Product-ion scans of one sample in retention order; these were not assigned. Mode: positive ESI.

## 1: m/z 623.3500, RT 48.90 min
mz,intensity
511.223,100
455.161,29
567.277,14
567.357,4
399.099,3

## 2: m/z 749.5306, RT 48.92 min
mz,intensity
184.073,100
185.076,16
749.520,12
155.010,4
227.199,3
131.086,3
360.265,3
359.256,2
547.459,2
243.211,2

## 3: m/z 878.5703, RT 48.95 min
mz,intensity
860.858,100
820.688,79
601.668,67
848.781,49
849.547,47
861.818,45
669.602,39
528.434,39
765.703,38
791.855,31

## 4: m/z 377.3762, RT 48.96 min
mz,intensity
123.117,100
109.101,94
167.143,52
95.085,52
97.101,49
149.132,48
125.096,48
137.132,45
121.101,44
111.117,44

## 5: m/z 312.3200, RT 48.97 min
mz,intensity
294.288,100
295.274,42
252.269,26
276.316,20
284.339,19
239.239,17
270.237,15
235.252,13
74.021,10
253.207,10

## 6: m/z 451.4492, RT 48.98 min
mz,intensity
433.506,100
434.455,20
415.499,14
151.103,10
419.478,10
123.088,10
379.405,9
193.174,7
109.069,7
165.110,6

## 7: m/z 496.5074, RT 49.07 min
mz,intensity
479.530,100
478.553,76
440.462,6
441.361,5
436.532,4
480.389,3
123.107,2
169.124,2
109.035,1
468.652,1

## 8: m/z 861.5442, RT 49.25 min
mz,intensity
730.741,100
601.613,80
843.662,47
676.784,24
801.932,16
844.450,15
749.828,14
803.617,13
676.027,10
731.497,9

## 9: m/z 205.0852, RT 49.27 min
mz,intensity
149.116,100
187.191,23
121.117,19
177.178,16
107.134,6
148.102,4
144.055,3
123.142,3
157.031,2
105.140,2

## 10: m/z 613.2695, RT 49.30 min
mz,intensity
596.236,100
239.250,42
340.113,18
594.919,12
339.405,7
357.128,3
325.390,3
358.213,2
557.575,2
356.237,2

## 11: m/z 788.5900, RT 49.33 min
mz,intensity
603.663,100
184.067,33
602.704,17
730.706,16
601.673,12
770.768,5
604.564,2
769.753,2
771.808,2
185.131,2

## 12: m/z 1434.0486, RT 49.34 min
mz,intensity
730.628,100
704.615,93
744.669,12
718.663,11
887.778,5
1375.161,4
913.828,4
705.601,3
731.627,2

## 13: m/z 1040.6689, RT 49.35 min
mz,intensity
1022.806,100
536.582,28
860.765,11
554.601,8
928.996,7
878.883,6
698.692,5
1023.730,5
1004.864,4
927.875,4

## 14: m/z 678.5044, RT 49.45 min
mz,intensity
184.041,100
185.032,18
661.424,14
623.487,12
550.535,7
186.023,5
662.587,5
605.455,4
621.678,3
622.591,2

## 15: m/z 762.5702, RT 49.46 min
mz,intensity
577.597,100
704.589,34
576.613,24
184.024,22
575.664,14
744.710,9
621.677,5
745.744,5
702.920,3
185.087,3

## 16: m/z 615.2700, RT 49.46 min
mz,intensity
598.368,100
239.206,35
597.752,33
342.043,15
596.665,13
241.270,10
341.084,7
516.474,5
339.809,5
559.605,4

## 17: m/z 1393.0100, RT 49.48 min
mz,intensity
704.765,100
689.684,80
887.696,67
718.956,9
1150.132,8
1334.935,7
997.992,7
1349.154,6
433.326,5
1252.142,4

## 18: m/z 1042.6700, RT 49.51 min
mz,intensity
1024.879,100
951.716,31
556.719,28
538.617,13
880.695,12
537.524,10
536.749,10
862.877,9
923.708,9
929.851,8

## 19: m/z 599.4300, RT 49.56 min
mz,intensity
267.268,100
599.423,29
268.271,27
543.356,24
580.567,14
510.486,9
581.572,8
482.451,7
524.499,7
541.375,6

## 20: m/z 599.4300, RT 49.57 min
mz,intensity
580.660,100
581.613,77
267.253,76
543.403,61
542.476,21
482.654,17
332.290,14
339.372,13
268.291,12
538.662,12

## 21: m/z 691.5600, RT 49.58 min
mz,intensity
184.073,100
185.077,28
186.077,11
124.999,2

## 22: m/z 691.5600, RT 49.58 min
mz,intensity
184.041,100
184.983,30
673.659,17
186.015,13
672.727,5
635.507,3
578.601,1

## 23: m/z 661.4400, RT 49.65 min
mz,intensity
549.312,100
605.375,76
493.249,41
661.437,29
437.187,5
399.172,4
507.265,2
495.266,2
343.109,1

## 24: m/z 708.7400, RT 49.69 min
mz,intensity
184.073,100
354.372,23
355.376,22
185.076,11
186.077,9
652.418,3
691.982,1
573.759,1
104.108,1
125.000,1

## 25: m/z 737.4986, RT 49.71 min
mz,intensity
662.560,100
184.111,85
720.651,56
679.600,39
680.609,22
661.652,19
678.853,16
597.636,16
719.848,14
364.319,12

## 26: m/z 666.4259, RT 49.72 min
mz,intensity
648.554,100
610.467,42
649.645,19
609.466,11
592.556,8
525.608,7
608.673,7
647.631,7
554.424,4
207.155,4

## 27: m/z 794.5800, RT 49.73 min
mz,intensity
653.621,100
661.453,32
609.646,32
776.675,25
707.594,16
184.047,15
679.421,9
736.681,9
735.735,6
654.460,6

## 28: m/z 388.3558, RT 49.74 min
mz,intensity
370.407,100
371.269,38
369.763,6
352.381,5
332.390,3
353.239,3
360.350,3
105.097,3
122.093,3
330.245,3

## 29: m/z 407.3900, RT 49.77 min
mz,intensity
389.446,100
323.331,34
267.251,26
281.282,26
309.314,25
253.232,22
239.244,22
295.334,20
225.181,19
351.402,18

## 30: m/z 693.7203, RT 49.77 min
mz,intensity
184.073,100
354.372,53
185.076,17
340.356,13
146.981,5
186.077,3
125.000,2
547.466,2
569.453,2

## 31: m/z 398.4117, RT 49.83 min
mz,intensity
370.403,100
380.388,36
354.372,5
352.392,5
97.101,3
368.386,3
328.354,2
310.346,2
170.191,2
111.116,2

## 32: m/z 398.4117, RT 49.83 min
mz,intensity
380.433,100
371.441,10
328.392,5
356.418,1
310.370,1
338.339,1
299.330,1
127.037,1
362.712,1

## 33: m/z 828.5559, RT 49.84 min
mz,intensity
810.755,100
184.143,42
794.798,41
768.612,31
574.326,26
643.819,17
716.748,15
810.023,13
476.407,13
770.696,13

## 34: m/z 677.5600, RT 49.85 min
mz,intensity
184.046,100
659.676,14
621.428,13
471.409,7
660.703,2
619.738,2
622.636,1
565.512,1

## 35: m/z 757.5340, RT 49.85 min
mz,intensity
184.073,100
185.076,23
186.077,14
339.288,8
155.010,7
125.000,2
135.116,2
138.128,2
187.080,2
106.941,1

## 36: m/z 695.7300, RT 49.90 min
mz,intensity
184.073,100
185.077,40
186.077,30
355.373,14
354.371,7
356.377,6
187.080,4
677.520,3
587.143,3
247.067,3

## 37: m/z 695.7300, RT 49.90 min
mz,intensity
355.413,100
356.410,59
354.393,51
341.350,27
342.388,10
340.333,10
677.582,10
678.544,7
184.015,5
639.510,4

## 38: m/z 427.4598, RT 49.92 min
mz,intensity
410.445,100
315.248,83
409.421,66
269.211,51
185.075,49
297.197,19
397.489,15
203.165,15
342.425,13
371.276,11

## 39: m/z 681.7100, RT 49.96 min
mz,intensity
341.359,100
340.357,53
342.363,47
184.072,33
649.539,28
513.239,12
186.077,10
625.439,9
185.077,8
98.036,6

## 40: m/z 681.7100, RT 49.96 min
mz,intensity
342.399,100
625.532,16
663.686,8
649.779,5
664.597,3
343.253,3
626.478,1
569.469,1
621.673,1
647.694,1

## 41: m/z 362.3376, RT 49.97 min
mz,intensity
344.348,100
345.357,43
307.027,36
222.195,16
290.270,16
319.362,15
327.319,14
305.292,14
242.104,12
245.222,9

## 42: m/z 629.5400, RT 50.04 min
mz,intensity
611.648,100
517.414,99
346.359,35
347.389,29
573.549,27
266.279,25
571.585,24
345.375,23
376.321,21
377.364,20

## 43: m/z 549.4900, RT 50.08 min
mz,intensity
531.633,100
313.327,95
513.572,13
237.234,11
239.269,7
311.302,6
493.234,5
219.261,5
532.604,4
530.699,3

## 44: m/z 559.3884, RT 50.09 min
mz,intensity
503.332,100
541.562,12
540.554,4
504.255,3
542.525,3
446.447,2
447.432,1

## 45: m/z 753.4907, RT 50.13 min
mz,intensity
146.981,100
570.456,55
569.453,28
548.473,26
694.447,18
184.072,16
547.471,15
693.441,6
147.985,4
439.218,3

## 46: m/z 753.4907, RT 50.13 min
mz,intensity
693.581,100
694.582,94
570.573,19
569.573,18
364.391,5
735.736,3
390.381,2
695.654,2
391.315,2
365.411,2

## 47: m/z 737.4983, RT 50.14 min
mz,intensity
719.790,100
184.009,54
679.659,52
596.681,45
720.689,33
550.595,32
625.691,32
677.418,31
624.609,30
227.146,29

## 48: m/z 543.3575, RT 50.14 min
mz,intensity
363.171,100
419.233,69
475.296,17
307.109,9

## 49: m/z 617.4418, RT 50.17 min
mz,intensity
599.652,100
559.473,61
503.451,42
505.523,16
561.388,15
598.693,14
600.579,10
581.735,9
504.542,9
585.611,8

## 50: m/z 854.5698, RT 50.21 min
mz,intensity
836.692,100
837.745,23
794.686,16
820.835,13
669.733,12
600.149,11
796.897,11
742.869,10
695.598,9
835.599,8

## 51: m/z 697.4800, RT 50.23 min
mz,intensity
641.490,100
680.597,78
640.555,46
585.446,15
679.875,12
649.576,9
584.443,7
639.809,6
642.173,4
555.555,3

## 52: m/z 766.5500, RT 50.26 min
mz,intensity
184.073,100
185.076,16
623.385,10
567.325,10
186.077,7
657.882,2
119.085,2
511.262,2
704.472,2
602.985,2

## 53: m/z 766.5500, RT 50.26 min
mz,intensity
679.581,100
625.707,62
749.642,56
184.088,39
748.744,33
377.435,19
623.583,15
747.847,11
501.548,9
708.706,8

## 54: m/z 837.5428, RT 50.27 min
mz,intensity
652.726,100
819.607,62
752.716,43
725.735,42
577.570,39
184.128,26
696.680,21
628.725,19
805.687,18
695.561,18

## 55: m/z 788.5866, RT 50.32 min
mz,intensity
603.666,100
730.685,31
184.058,19
602.649,16
601.648,10
770.754,7
647.686,3
771.796,2
676.832,2
728.744,1

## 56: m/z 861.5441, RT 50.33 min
mz,intensity
283.018,100
184.073,65
284.021,25
579.519,17
285.023,16
110.096,11
661.435,7
549.305,7
578.529,6
254.294,5

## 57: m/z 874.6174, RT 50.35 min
mz,intensity
196.146,100
689.857,82
195.076,46
856.868,31
762.797,9
839.974,5
842.880,5
603.691,5
857.708,4
608.669,4

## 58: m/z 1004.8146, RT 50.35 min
mz,intensity
326.377,100
567.321,17
623.383,11
511.259,9
495.264,3
679.446,2
551.327,2
227.200,1

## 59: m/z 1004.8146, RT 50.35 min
mz,intensity
679.547,100
623.457,47
567.424,13
680.575,3
511.343,3
607.513,2
551.568,2
633.514,1

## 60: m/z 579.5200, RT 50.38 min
mz,intensity
266.265,100
265.247,94
239.200,58
322.302,51
240.216,46
504.563,39
321.293,37
248.231,22
247.200,18
561.589,12

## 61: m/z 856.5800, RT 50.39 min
mz,intensity
531.622,100
838.773,71
744.842,22
530.968,21
822.977,17
671.854,13
616.324,10
798.998,9
629.811,9
821.071,8

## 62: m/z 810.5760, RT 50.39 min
mz,intensity
625.665,100
669.713,26
792.713,19
184.061,13
652.579,13
651.548,12
793.731,8
505.548,8
650.571,7
306.307,7

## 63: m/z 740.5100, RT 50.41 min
mz,intensity
603.618,100
695.534,91
265.320,80
604.638,76
303.265,65
722.671,40
401.281,38
475.359,38
457.404,35
377.261,33

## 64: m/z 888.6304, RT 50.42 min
mz,intensity
210.177,100
195.006,40
211.189,35
871.948,29
857.777,23
831.827,17
813.567,13
629.858,12
871.159,11
841.071,8

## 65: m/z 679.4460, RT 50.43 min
mz,intensity
512.262,100
568.325,80
511.259,44
496.267,29
624.387,23
567.321,18
440.206,16
552.331,13
495.264,11
439.203,11

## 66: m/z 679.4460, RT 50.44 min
mz,intensity
624.502,100
623.521,18
568.445,17
567.449,5
608.522,4
625.256,4
552.463,2

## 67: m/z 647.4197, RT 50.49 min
mz,intensity
591.358,100
647.421,90
535.296,52
479.233,6

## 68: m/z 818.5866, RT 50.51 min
mz,intensity
800.707,100
784.704,22
786.824,21
633.739,20
759.677,20
677.663,19
184.054,19
760.573,15
801.907,12
706.677,12

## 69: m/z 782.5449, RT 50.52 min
mz,intensity
184.073,100
695.555,28
185.083,24
723.657,20
641.739,18
764.777,17
647.681,14
764.080,10
765.613,6
722.745,6

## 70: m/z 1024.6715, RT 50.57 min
mz,intensity
1006.810,100
520.614,48
844.759,23
882.868,10
811.774,9
682.575,8
862.767,8
538.617,7
894.733,7
700.649,5

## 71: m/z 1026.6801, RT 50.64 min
mz,intensity
1008.772,100
521.691,19
846.717,17
522.606,15
520.586,13
864.706,7
914.914,7
684.725,6
997.033,5
968.952,5

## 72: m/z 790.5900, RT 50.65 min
mz,intensity
184.056,100
772.745,17
605.681,14
732.690,8
184.820,6
771.848,4
731.642,4
233.063,3
773.718,2
730.770,2

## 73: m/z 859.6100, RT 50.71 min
mz,intensity
283.064,100
577.671,43
599.647,38
617.742,9
841.819,7
521.391,6
265.063,4
284.258,3
746.811,3
603.458,2

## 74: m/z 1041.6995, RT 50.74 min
mz,intensity
1023.853,100
929.884,45
1009.896,38
983.928,29
533.701,22
1033.802,21
1006.189,19
728.824,18
440.541,18
995.754,17

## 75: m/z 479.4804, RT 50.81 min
mz,intensity
461.516,100
423.410,60
151.149,43
443.521,34
123.108,26
193.170,25
109.132,24
125.099,20
460.554,19
137.103,18

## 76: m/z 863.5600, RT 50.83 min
mz,intensity
845.807,100
732.742,40
521.601,25
831.910,15
603.703,14
731.726,11
520.685,10
577.782,9
539.600,7
678.681,6

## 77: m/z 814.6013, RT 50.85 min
mz,intensity
629.639,100
184.046,88
796.755,29
628.695,18
627.738,12
756.768,10
755.705,9
702.689,7
782.828,5
184.820,4

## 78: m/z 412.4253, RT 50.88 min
mz,intensity
367.452,100
338.402,94
393.724,49
366.673,28
301.283,27
368.452,26
381.468,12
240.298,12
299.013,11
183.225,10

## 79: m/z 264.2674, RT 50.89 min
mz,intensity
246.257,100
247.192,67
204.208,55
164.195,25
138.132,20
189.053,17
165.187,13
218.197,13
167.204,12
151.025,11

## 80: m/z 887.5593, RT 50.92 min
mz,intensity
184.072,100
627.534,58
283.019,24
571.520,11
284.022,10
865.928,8
553.509,7
375.348,7
804.997,7
483.162,6

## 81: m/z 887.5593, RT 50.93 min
mz,intensity
627.647,100
756.691,91
869.907,12
869.246,6
339.323,5
581.484,5
283.156,4
628.580,2
774.793,2
785.627,2

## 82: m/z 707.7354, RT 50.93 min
mz,intensity
184.073,100
355.375,25
354.372,23
185.076,4
186.077,2
124.999,2

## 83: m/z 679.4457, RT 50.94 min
mz,intensity
184.073,100
549.311,35
493.249,23
511.259,16
567.322,14
185.076,13
417.218,10
483.265,10
205.158,7
495.264,6

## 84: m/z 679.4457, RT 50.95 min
mz,intensity
623.473,100
567.446,13
661.632,12
184.089,11
605.481,4
595.499,3
624.477,2
660.780,2
607.474,2
417.328,1

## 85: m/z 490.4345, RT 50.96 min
mz,intensity
472.491,100
252.275,98
432.464,78
471.503,34
473.437,29
236.191,23
434.392,18
433.474,11
460.488,11
444.473,6

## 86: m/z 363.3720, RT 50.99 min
mz,intensity
345.413,100
307.164,95
247.141,46
148.993,21
123.121,16
305.339,15
265.234,14
177.190,13
109.091,12
251.211,11

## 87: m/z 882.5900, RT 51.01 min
mz,intensity
864.859,100
696.517,66
577.620,53
822.797,34
824.668,29
846.829,22
850.845,22
770.708,20
575.714,19
697.559,19

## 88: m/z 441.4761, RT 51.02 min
mz,intensity
423.510,100
231.199,94
273.263,72
424.523,16
385.455,10
189.161,9
203.184,8
422.798,7
395.462,6
287.359,6

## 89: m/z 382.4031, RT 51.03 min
mz,intensity
354.434,100
297.247,70
346.377,67
322.334,59
337.341,26
327.238,25
250.283,22
336.048,22
339.300,21
198.234,19

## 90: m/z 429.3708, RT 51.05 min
mz,intensity
201.154,100
173.145,13
219.151,7
411.466,7
341.101,5
373.266,4
149.099,2
243.267,2
217.195,2
203.144,1

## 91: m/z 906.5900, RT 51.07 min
mz,intensity
888.876,100
720.638,55
648.578,31
848.716,28
890.009,26
846.837,22
872.913,21
887.994,21
646.754,20
601.738,20

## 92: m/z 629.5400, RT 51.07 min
mz,intensity
340.333,100
339.345,60
341.326,59
611.736,24
517.464,15
610.769,10
271.340,5
543.578,4
571.610,4
573.597,4

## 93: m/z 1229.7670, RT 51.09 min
mz,intensity
1212.068,100
1118.134,81
1213.092,47
682.772,43
1072.113,37
1086.390,30
907.417,30
1196.306,30
731.732,29
648.644,29

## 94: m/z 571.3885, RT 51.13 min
mz,intensity
515.434,100
553.577,83
552.585,61
514.627,11
513.524,11
554.589,9
311.257,6
563.454,5
535.674,4
424.481,4

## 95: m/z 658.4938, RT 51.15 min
mz,intensity
626.657,100
627.654,86
640.677,71
639.715,27
641.597,22
294.295,20
546.429,19
600.589,15
571.331,14
459.352,13

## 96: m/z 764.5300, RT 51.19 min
mz,intensity
579.597,100
578.649,19
577.620,15
184.033,6
580.260,4
746.724,3

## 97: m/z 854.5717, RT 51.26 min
mz,intensity
836.827,100
575.645,47
820.932,36
837.750,29
585.794,27
184.146,20
796.834,19
794.919,15
588.569,14
587.257,14

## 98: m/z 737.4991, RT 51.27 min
mz,intensity
679.570,100
552.600,48
719.662,29
639.686,27
625.559,16
184.056,13
681.641,10
677.616,10
624.697,10
551.665,10

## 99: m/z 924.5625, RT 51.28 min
mz,intensity
730.696,100
309.313,14
906.812,14
310.303,13
227.146,11
738.669,9
866.794,8
907.481,6
811.783,5
256.209,5

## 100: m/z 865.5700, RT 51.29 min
mz,intensity
847.790,100
833.804,89
753.689,30
807.822,29
752.862,28
847.037,18
789.764,17
727.082,16
309.304,15
725.753,15

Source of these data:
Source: Homo sapiens
Mass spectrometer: LTQ Orbitrap Velos
Method: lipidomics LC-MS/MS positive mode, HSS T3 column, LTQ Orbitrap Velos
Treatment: mock infection
Material: primary human airway epithelial cells
Time: 0 h
Study: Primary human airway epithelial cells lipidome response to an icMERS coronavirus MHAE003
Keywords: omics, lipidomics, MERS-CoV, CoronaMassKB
